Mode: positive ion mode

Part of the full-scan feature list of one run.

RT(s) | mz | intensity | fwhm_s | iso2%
571 | 184.982 | 3.4e1 | 13 | -
571 | 159.966 | 3.1e1 | 5 | -
572 | 186.952 | 9.8e1 | 13 | -
572 | 139.987 | 3.8e1 | 22 | -
573 | 158.001 | 9.7e1 | 5 | -
575 | 154.988 | 4.8e1 | 9 | -
575 | 159.962 | 3.3e1 | 4 | -
577 | 149.951 | 3.2e1 | 21 | -
581 | 288.277 | 4.2e1 | 6 | -
582 | 102.015 | 3.3e1 | 4 | -
582 | 242.277 | 4.3e1 | 8 | -
586 | 288.282 | 3.6e1 | 8 | -
586 | 154.986 | 4.9e1 | 10 | -
591 | 186.956 | 8.8e1 | 5 | -
591 | 242.278 | 3.8e1 | 5 | -
592 | 102.011 | 4.1e1 | 19 | -
594 | 128.951 | 7.3e1 | 9 | -
594 | 154.988 | 4.2e1 | 6 | -
597 | 139.986 | 3.8e1 | 19 | -
597 | 184.981 | 3.6e1 | 11 | -
600 | 184.979 | 3.4e1 | 11 | -
602 | 154.984 | 4.8e1 | 7 | -
602 | 346.283 | 7.4e1 | 11 | -
603 | 135.114 | 3.4e1 | 18 | -
607 | 376.289 | 4.9e1 | 9 | -
608 | 390.305 | 8.4e1 | 12 | -
608 | 376.295 | 5.3e1 | 9 | -
608 | 154.984 | 5.0e1 | 4 | -
609 | 186.954 | 9.6e1 | 64 | -
612 | 420.320 | 3.4e1 | 8 | -
617 | 182.973 | 4.3e1 | 9 | -
619 | 354.270 | 4.9e1 | 5 | -
619 | 184.980 | 3.5e1 | 4 | -
620 | 141.956 | 6.2e1 | 17 | -
620 | 354.275 | 4.4e1 | 6 | -
621 | 159.966 | 3.2e1 | 27 | -
626 | 184.981 | 3.5e1 | 5 | -
628 | 154.987 | 4.1e1 | 8 | -
630 | 184.983 | 3.2e1 | 3 | -
630 | 390.306 | 5.3e1 | 12 | -
